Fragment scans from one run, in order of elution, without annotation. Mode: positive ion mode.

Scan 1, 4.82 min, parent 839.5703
835.6165|1
836.6190|1
839.5696|100

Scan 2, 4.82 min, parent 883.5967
879.6349|1
880.6484|1
883.5967|100

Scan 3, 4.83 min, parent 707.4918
704.5448|1
707.4922|100

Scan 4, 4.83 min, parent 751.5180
751.5175|100

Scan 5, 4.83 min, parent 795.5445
791.5895|1
795.5437|100

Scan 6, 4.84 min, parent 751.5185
748.5685|1
751.5177|100

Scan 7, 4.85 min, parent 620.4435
540.0035|1
620.4432|100

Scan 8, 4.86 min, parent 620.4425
540.0082|2
620.4427|100

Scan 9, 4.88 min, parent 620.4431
540.0035|2
620.4426|100

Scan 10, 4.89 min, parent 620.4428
540.0034|2
620.4427|100

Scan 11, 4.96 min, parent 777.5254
355.2820|89
356.2868|19
357.2893|3
389.1718|4
445.2331|100
446.2377|19
447.2397|5

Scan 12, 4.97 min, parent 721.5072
719.3929|1
719.4488|1
719.4979|1
721.5067|100

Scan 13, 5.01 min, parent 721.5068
719.4489|1
719.4849|1
721.5059|100

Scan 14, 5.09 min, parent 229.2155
83.0443|7
85.0966|13
89.0540|17
97.0955|8
103.0701|18
107.0837|3
121.0988|7
125.0907|4
128.1075|5
131.1049|4
145.1238|3
159.1377|8
185.1451|3
229.2151|100

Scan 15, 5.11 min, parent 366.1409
151.0997|6
183.1276|5
191.0228|5
243.0976|13
257.1031|5
282.2832|7
282.8819|5
303.1430|9
304.2357|7
337.1592|5
339.1644|7
347.3066|7
350.3149|5
366.1400|100

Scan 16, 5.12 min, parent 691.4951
133.0836|2
227.1335|2
329.1752|2
349.2057|2
446.2635|2
451.2640|11
507.3619|2
669.4189|2
688.1542|2
688.4384|2
688.4722|3
689.3946|2
689.4833|8
691.4968|100

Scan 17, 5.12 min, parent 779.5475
166.0870|3
265.1443|2
337.1052|3
355.2865|2
775.4697|5
775.5521|2
775.8604|6
776.0648|3
776.4648|4
776.5323|2
777.4181|2
777.4994|3
777.5198|4
779.5482|100

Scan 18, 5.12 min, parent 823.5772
149.1039|2
184.0676|3
337.1079|4
377.2355|2
409.3679|2
480.3419|2
491.3036|2
802.0703|3
819.5278|7
820.2944|4
820.4769|3
820.5284|5
821.5509|11
823.5740|100

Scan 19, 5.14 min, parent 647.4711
203.0863|2
217.1097|2
259.1375|2
337.1041|47
338.1105|6
439.3286|2
605.7327|2
643.9993|2
644.4526|2
644.4978|2
644.9515|2
645.4493|11
645.8962|2
647.4706|100

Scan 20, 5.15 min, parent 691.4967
99.0752|1
184.0746|2
439.2564|1
451.2660|2
455.3029|1
505.3055|1
631.4370|1
688.4075|2
688.4664|3
688.7819|1
689.4308|3
689.4724|3
689.9417|2
691.4960|100

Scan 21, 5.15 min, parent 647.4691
188.1043|1
271.1283|1
316.8654|1
333.1783|1
337.1043|32
338.1058|3
348.1120|1
365.1317|1
439.3003|1
644.3526|1
644.4104|1
645.2047|2
645.4146|7
647.4698|100

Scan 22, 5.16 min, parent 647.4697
333.1434|2
334.1453|2
337.1064|23
337.2774|1
338.1079|3
620.3309|1
644.3422|1
644.4474|1
644.5199|1
644.9482|1
645.2826|1
645.3894|3
645.4436|4
647.4705|100

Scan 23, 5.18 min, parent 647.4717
117.0948|1
161.1008|1
251.1186|1
325.1261|1
333.1411|1
334.1528|2
337.1057|25
338.1080|3
440.3572|1
644.4448|1
645.4469|3
645.7106|1
645.8961|1
647.4705|100

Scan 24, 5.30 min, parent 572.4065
117.0873|41
175.1325|32
186.1207|46
251.0575|14
261.1114|18
273.1884|13
283.2573|14
337.1024|23
365.1370|13
367.3180|12
569.3596|100
569.3994|69
569.8572|82
570.3765|57

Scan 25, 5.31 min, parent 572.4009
99.0763|13
101.0925|12
117.0892|33
157.0973|13
175.1322|16
186.1221|46
215.1437|27
233.1740|16
337.1071|20
505.3289|22
569.3630|37
569.4016|100
569.8568|33
570.4031|90

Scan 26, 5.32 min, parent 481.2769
89.0552|5
133.0858|5
177.1048|4
221.1161|14
425.3407|10
426.3622|4
443.3518|30
444.3553|8
445.3489|4
461.3613|17
479.3231|7
479.3556|11
479.4019|7
481.2775|100

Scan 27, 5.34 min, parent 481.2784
89.0563|4
95.0715|4
167.0665|4
176.1103|4
197.1378|4
207.0957|5
221.1121|9
423.2026|4
425.2143|5
443.3506|15
461.3693|5
479.2588|35
479.3265|8
481.2787|100

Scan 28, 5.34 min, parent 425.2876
149.1333|9
153.1453|5
177.1321|5
180.9889|18
216.1611|7
250.1115|7
254.0138|6
277.2128|5
409.3407|8
411.3580|8
423.2370|6
423.2741|7
423.3328|7
425.2867|100

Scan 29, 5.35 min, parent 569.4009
81.0247|9
115.0703|10
157.1058|10
185.1089|8
214.1365|12
243.1538|11
269.1402|9
565.8853|8
566.3514|10
566.4074|12
567.3108|12
567.3854|11
567.4286|14
569.3997|100

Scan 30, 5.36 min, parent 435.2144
124.0777|9
149.0602|11
151.0461|7
153.0522|7
179.1757|7
208.1049|8
230.9796|11
336.2898|7
400.3029|7
417.4411|9
419.2650|10
433.2956|17
433.3409|12
435.2158|100

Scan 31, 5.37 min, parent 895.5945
201.1034|8
208.1988|8
276.1745|8
337.1019|18
365.1575|10
469.2168|7
606.7100|8
707.2893|10
741.9674|7
891.5679|13
891.6114|17
892.6129|13
893.5914|24
895.6030|100

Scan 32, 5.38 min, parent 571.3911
81.0245|15
115.0727|27
116.0770|10
156.0945|13
163.1478|10
185.1196|13
186.1216|18
214.1343|17
337.1111|13
365.1381|17
505.3424|11
568.3770|16
568.8414|10
569.3983|100

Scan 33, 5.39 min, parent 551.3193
81.0656|3
93.0653|2
132.0850|2
133.0890|2
261.1141|2
451.2631|2
477.2461|3
491.3141|2
495.2490|2
510.3257|2
548.3961|3
549.3078|4
549.3776|12
551.3194|100

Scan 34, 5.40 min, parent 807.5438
203.1818|10
337.1002|21
338.1062|10
365.1348|22
493.3506|15
628.5131|9
803.5260|15
803.5556|25
804.5186|14
804.5671|11
805.0106|15
805.4929|29
805.5689|39
807.5423|100

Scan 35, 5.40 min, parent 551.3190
173.0817|1
189.0265|1
293.0774|1
298.3457|2
421.1776|1
449.2495|2
450.2396|1
451.2661|2
477.2396|1
520.8640|1
548.3872|1
549.3018|7
549.3881|2
551.3193|100

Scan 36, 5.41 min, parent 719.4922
117.0863|3
323.8416|4
365.1327|4
424.2245|2
699.5363|2
706.2411|2
715.4720|4
716.4056|3
716.4588|3
716.5115|8
717.4385|3
717.5107|16
717.5746|4
719.4918|100

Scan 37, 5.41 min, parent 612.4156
173.0828|5
203.2173|5
215.1463|6
279.2334|5
295.2001|5
340.2886|5
383.3828|5
411.3629|10
425.3427|7
609.3340|20
609.4052|8
609.9016|5
610.3275|13
612.4113|100

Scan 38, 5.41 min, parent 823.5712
337.1043|5
450.7957|5
497.3805|5
819.4495|5
819.5716|11
819.9191|5
819.9984|7
820.4794|11
820.5759|12
821.4368|5
821.4951|5
821.5717|10
821.6596|6
823.5746|100

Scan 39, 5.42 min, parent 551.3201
297.2388|2
337.0997|3
371.1022|3
377.1938|3
398.3493|2
449.2629|2
451.2651|3
495.2646|2
547.8946|2
548.3784|3
548.4035|3
549.3015|12
549.3738|12
551.3190|100

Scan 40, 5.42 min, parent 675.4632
133.0840|3
279.2130|2
337.1035|24
365.1364|31
366.1460|7
425.3798|2
435.2094|3
631.9326|2
658.1888|2
672.4598|6
673.3979|7
673.4725|8
673.9076|2
675.4650|100

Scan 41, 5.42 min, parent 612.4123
89.0565|3
283.1512|2
283.2613|10
399.1846|3
429.3658|2
437.3291|3
538.3077|2
551.5940|2
609.3565|5
609.4258|6
610.3351|3
610.4134|5
610.6863|2
612.4139|100

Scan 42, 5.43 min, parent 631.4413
117.0842|3
137.1027|5
175.1318|2
215.1543|2
285.2743|2
425.3470|2
471.3440|2
558.3188|2
608.6476|2
628.4259|5
629.3541|3
629.4018|6
629.4519|11
631.4377|100

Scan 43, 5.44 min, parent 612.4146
186.1216|4
215.1589|4
267.1666|3
283.2665|14
284.2673|9
337.1078|4
537.2997|5
609.3902|6
609.4154|8
609.4542|7
609.9065|4
610.3780|4
610.4425|10
612.4128|100

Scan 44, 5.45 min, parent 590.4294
99.0763|3
108.0820|23
115.0706|4
117.0871|18
137.1035|13
157.1194|3
166.1249|8
175.1309|17
195.1463|3
204.1515|8
233.1740|13
291.2151|4
587.4134|100
588.4163|42

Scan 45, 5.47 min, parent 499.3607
125.0557|1
169.0923|1
183.1746|1
261.1108|1
261.2384|1
289.2163|1
381.2920|1
439.3197|2
481.3969|1
490.2480|1
496.3424|4
497.2803|2
497.3737|6
499.3610|100

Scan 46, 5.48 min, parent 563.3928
124.0471|19
165.0846|24
207.0963|25
207.1359|66
208.1344|12
249.1446|23
251.1247|16
266.1482|19
267.1574|25
298.1408|18
560.4217|100
561.3464|8
561.4203|26
563.3902|71

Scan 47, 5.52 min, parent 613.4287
133.0781|3
189.1457|2
223.0583|3
279.2325|2
317.1728|4
337.1108|2
355.0675|4
371.0966|2
425.3449|2
526.0027|2
610.3202|3
611.4106|12
611.8984|5
613.4302|100

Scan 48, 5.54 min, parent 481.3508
115.0525|1
125.0935|1
149.1359|1
438.3633|1
439.3319|1
443.3450|1
463.3526|1
468.0878|1
478.3713|1
479.3158|1
479.3582|2
479.4081|1
479.5829|1
481.3505|100

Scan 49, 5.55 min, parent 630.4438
99.0771|25
117.0869|63
157.1213|35
175.1307|56
186.1202|100
215.1430|77
244.1652|50
273.1839|21
313.2006|20
389.2531|23
621.4244|24
627.3865|29
627.4326|42
630.4359|21

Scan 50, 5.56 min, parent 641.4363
325.1623|2
325.1984|4
326.2022|2
337.0957|3
338.1087|2
391.3093|3
447.2918|2
638.3964|3
638.5024|4
639.3450|2
639.4110|4
639.4633|3
639.5077|2
641.4367|100

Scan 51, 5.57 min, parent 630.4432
81.0251|52
99.0771|42
117.0863|92
157.1009|38
175.1322|37
186.1217|100
215.1440|78
244.1628|50
273.1842|43
425.3424|24
447.2929|29
621.4163|27
627.4276|34
628.4541|32

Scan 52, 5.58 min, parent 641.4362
117.0849|4
129.0843|3
215.1396|3
243.1675|3
291.2236|3
325.1990|7
337.1015|5
505.3380|3
623.4487|3
638.3802|5
638.4691|4
639.4053|5
639.4818|3
641.4348|100

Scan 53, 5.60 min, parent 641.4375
117.0871|4
149.0567|3
273.1889|3
294.2537|3
311.3017|9
325.1983|15
326.1916|4
453.3823|4
603.4816|4
625.4244|5
639.4144|5
639.4661|4
639.5220|5
641.4375|100

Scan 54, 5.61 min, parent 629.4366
81.0281|23
115.0715|66
117.0898|28
185.1148|54
186.1190|32
214.1385|29
243.1578|47
272.1798|25
311.1807|23
447.2945|25
626.4406|24
627.4012|100
627.9048|71
629.4279|43

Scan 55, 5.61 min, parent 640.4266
108.0820|13
149.0641|10
189.1079|7
317.1749|8
325.1977|31
337.1058|42
343.2559|9
637.4341|21
637.4910|15
637.5501|11
638.3763|11
638.4567|8
638.5042|17
640.4290|100

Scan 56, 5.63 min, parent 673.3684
265.8833|7
310.2258|7
337.1042|11
365.1345|13
408.3351|8
516.2482|6
543.2249|11
592.4506|6
670.4566|82
670.9616|68
671.3433|8
671.4016|12
671.4605|37
673.3685|100

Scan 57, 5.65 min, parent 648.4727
87.0395|4
99.0752|6
108.0826|7
117.0892|20
137.1043|4
157.1187|4
175.1320|12
204.1546|7
233.1751|9
337.1034|100
338.1116|12
339.1133|3
645.4174|4
645.4980|5

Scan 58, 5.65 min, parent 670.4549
283.2589|5
407.2104|4
649.4812|5
666.9785|4
667.1365|4
667.3893|5
667.4579|15
667.5040|10
667.7921|19
667.8359|5
668.1243|11
668.4610|16
668.9004|4
670.4569|100

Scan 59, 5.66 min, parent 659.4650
99.0789|26
117.0883|79
118.0899|26
175.1323|42
186.1239|65
215.1455|100
233.1720|44
244.1648|40
247.1566|26
273.1872|35
622.4281|29
639.4461|28
657.4165|27
657.4738|58

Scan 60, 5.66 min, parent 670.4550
339.1504|2
365.1362|6
408.3058|5
513.3613|2
609.7776|3
611.6447|2
667.3882|4
667.4554|16
667.5184|4
667.7879|17
668.0053|2
668.1226|10
668.4619|8
670.4575|100

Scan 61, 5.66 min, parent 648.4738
108.0823|15
117.0868|18
137.1042|12
157.1184|3
166.1244|5
175.1306|17
195.1423|3
204.1514|5
233.1755|12
262.2039|3
291.2146|3
337.1045|100
338.1078|18
645.4452|5

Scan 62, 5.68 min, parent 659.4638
81.0260|28
117.0879|65
157.1001|40
175.1291|46
186.1220|100
215.1440|45
233.1768|28
244.1627|27
273.1847|40
383.2069|34
389.2544|37
505.3300|24
639.4499|44
657.4907|32

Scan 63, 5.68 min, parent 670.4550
244.1622|5
326.2020|3
365.1330|3
395.3693|2
512.4236|3
667.0782|3
667.4531|12
667.5020|5
667.5490|3
667.7889|8
668.1187|3
668.4673|5
668.5210|3
670.4544|100

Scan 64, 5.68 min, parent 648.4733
87.0384|6
99.0754|9
108.0816|23
115.0704|10
117.0880|19
137.1023|12
166.1252|9
175.1293|26
204.1521|9
233.1727|15
291.2143|6
337.1043|100
338.1075|15
645.4461|6

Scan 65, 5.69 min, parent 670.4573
215.1439|2
244.1634|3
302.2013|2
325.1983|2
365.1438|3
366.1357|2
512.4448|2
667.4582|10
667.5100|7
667.7968|8
668.1208|8
668.4202|3
668.4629|8
670.4555|100

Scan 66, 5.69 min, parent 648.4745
87.0379|6
101.0910|6
108.0809|20
115.0707|6
117.0869|24
137.1055|10
166.1266|9
175.1317|21
204.1493|8
233.1738|18
262.1995|9
291.2149|5
337.1037|100
338.1095|12

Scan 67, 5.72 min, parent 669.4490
227.1290|9
365.1357|15
366.1277|8
459.3257|9
505.3365|13
643.5875|8
665.4477|10
666.5091|14
666.7827|19
667.4508|82
667.5112|31
667.6733|8
667.7856|76
669.4478|100

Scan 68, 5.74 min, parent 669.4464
227.1249|22
325.1993|11
365.1444|11
397.2216|16
415.2335|17
483.3691|20
653.4638|12
666.4384|13
667.1108|17
667.4525|100
667.5070|30
667.7296|9
667.7883|98
669.4466|91

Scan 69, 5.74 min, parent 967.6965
108.0810|4
117.0866|11
166.1289|4
175.1298|7
195.1434|5
233.1746|9
291.2101|4
349.2594|4
407.3064|4
459.3208|4
531.3726|6
963.6190|4
965.6805|7
967.6862|100

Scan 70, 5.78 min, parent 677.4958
108.0835|3
117.0874|6
137.1023|4
175.1329|20
204.1513|3
291.2129|3
337.1043|39
338.1038|8
365.1375|100
366.1352|14
674.4705|3
674.4951|3
675.4487|4
675.4873|4

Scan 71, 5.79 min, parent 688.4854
81.0251|46
99.0758|34
117.0875|100
157.1006|37
175.1311|58
186.1230|74
243.1576|32
244.1651|34
273.1842|47
389.2546|58
505.3368|44
621.4163|45
685.4451|55
686.4404|38

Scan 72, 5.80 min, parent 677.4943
108.0817|21
117.0881|22
157.1210|14
166.1266|12
175.1308|34
204.1510|14
233.1750|27
262.1989|10
291.2175|17
337.1045|38
338.1111|11
365.1370|100
366.1382|21
675.4558|11

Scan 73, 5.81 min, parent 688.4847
99.0738|36
117.0865|73
157.1002|27
175.1314|36
186.1220|100
215.1430|62
244.1614|42
273.1873|33
302.2084|34
389.2474|48
447.2956|40
621.4198|31
685.4612|31
685.4851|29

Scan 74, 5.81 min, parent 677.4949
99.0772|7
108.0810|9
115.0734|13
117.0880|24
137.1037|29
166.1263|8
175.1310|32
204.1517|11
233.1729|16
337.1066|50
338.1043|9
365.1341|100
366.1386|18
675.4449|7

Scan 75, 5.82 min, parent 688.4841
117.0871|64
157.0998|39
175.1309|43
185.1137|30
186.1217|100
215.1449|93
233.1766|29
244.1645|78
273.1866|60
302.2078|37
389.2514|39
447.2950|30
563.3770|28
679.4622|28

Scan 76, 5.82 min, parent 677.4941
87.0372|7
108.0815|19
115.0733|7
117.0881|19
137.1033|13
166.1273|11
175.1317|46
204.1514|9
233.1739|17
337.1045|51
338.1103|10
365.1343|100
366.1405|18
675.4437|8

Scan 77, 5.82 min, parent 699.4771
117.0876|4
185.1147|2
186.1207|2
206.1340|2
235.1639|1
244.1593|2
338.1106|1
339.1873|1
511.8599|1
563.3737|2
693.4796|1
696.9920|2
697.5195|4
699.4769|100

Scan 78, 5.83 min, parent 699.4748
117.0880|2
175.1301|2
215.1413|4
244.1658|2
254.1429|2
317.2141|2
337.1131|3
550.4255|2
680.4753|2
680.5244|2
696.9928|2
697.4649|7
697.5477|3
699.4740|100

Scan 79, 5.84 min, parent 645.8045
87.0380|30
99.0743|28
101.0914|28
108.0822|41
115.0741|31
117.0876|100
137.1022|33
166.1263|40
175.1318|79
233.1750|56
291.1974|24
291.2259|24
337.1040|72
643.4731|24

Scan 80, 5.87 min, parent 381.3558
133.0999|8
137.1287|5
145.0986|18
147.1148|11
159.1189|13
162.1359|5
175.1455|5
180.9941|5
234.2392|6
265.0729|5
273.2848|5
335.3337|6
379.1937|5
381.3511|100

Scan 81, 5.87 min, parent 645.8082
87.0372|28
108.0811|57
115.0720|23
117.0860|100
137.1037|52
166.1278|24
175.1302|71
195.1460|33
233.1735|68
291.2142|21
337.1035|63
425.3140|23
643.4631|35
643.5885|27

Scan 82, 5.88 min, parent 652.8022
101.0925|4
108.0823|10
115.0719|5
117.0869|12
137.1044|9
157.1196|5
166.1244|4
175.1292|8
186.1211|4
195.1460|6
195.8018|5
233.1729|4
337.1042|100
338.1054|13

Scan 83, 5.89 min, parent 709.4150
87.0386|10
99.0801|9
108.0835|10
117.0890|9
175.1295|18
204.1527|8
234.1744|7
291.2168|8
337.1016|17
365.1361|88
366.1399|19
707.3967|40
707.4788|45
709.4152|100

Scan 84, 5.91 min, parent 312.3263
119.0881|4
120.9600|2
123.1109|2
135.0417|2
149.0569|12
161.0963|5
165.1607|2
171.1227|2
180.1742|4
202.1700|2
277.0690|2
290.6953|2
293.2863|2
312.3261|100

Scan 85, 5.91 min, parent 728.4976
108.0816|4
137.1074|2
157.1171|4
175.1337|4
337.1051|100
338.1093|19
339.1141|3
413.2683|2
724.4723|4
724.9589|8
725.4615|7
725.9637|3
726.5213|2
728.4976|75

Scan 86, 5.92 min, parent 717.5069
99.0755|21
117.0869|100
156.0909|22
175.1295|61
186.1249|90
215.1441|85
233.1764|38
244.1627|49
273.1864|62
325.2009|22
389.2521|53
447.2963|43
505.3391|38
715.5157|27

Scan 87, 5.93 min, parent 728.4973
117.0868|2
244.1650|2
337.1046|34
338.1093|6
413.2692|3
505.3295|2
724.4748|2
724.9685|17
725.4708|4
725.5430|4
725.9473|2
726.0181|2
726.5274|2
728.4972|100

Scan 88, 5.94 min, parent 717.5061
115.0715|38
117.0887|78
186.1222|67
215.1454|100
233.1765|41
244.1634|59
273.1872|45
302.2058|30
331.2272|44
389.2454|32
447.2969|30
505.3374|49
563.3770|33
679.4614|44

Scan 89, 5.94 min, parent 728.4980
117.0874|3
157.1169|2
186.1202|2
233.1759|2
337.1053|5
724.4701|2
724.9679|6
725.4640|3
725.5169|2
725.9745|2
726.0207|2
726.4816|2
726.5330|4
728.4971|100

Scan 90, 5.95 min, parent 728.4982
157.1017|3
175.1298|2
186.1224|2
215.1468|3
244.1661|4
273.1869|2
415.3500|1
724.4557|2
724.9649|5
725.4722|2
725.5490|3
726.0167|2
726.5245|3
728.4987|100

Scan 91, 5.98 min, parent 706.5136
87.0356|16
99.0748|13
108.0831|22
117.0879|39
137.1019|20
157.1189|17
166.1232|14
175.1315|39
204.1530|19
233.1745|33
349.2585|14
365.1367|100
366.1336|18
703.4730|23

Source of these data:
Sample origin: Homo sapiens
MS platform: maXis
Study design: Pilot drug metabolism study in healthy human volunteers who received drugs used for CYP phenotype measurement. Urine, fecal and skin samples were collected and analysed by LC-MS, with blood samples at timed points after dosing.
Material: skin
Clinical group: healthy
Project: DrugMetabolism
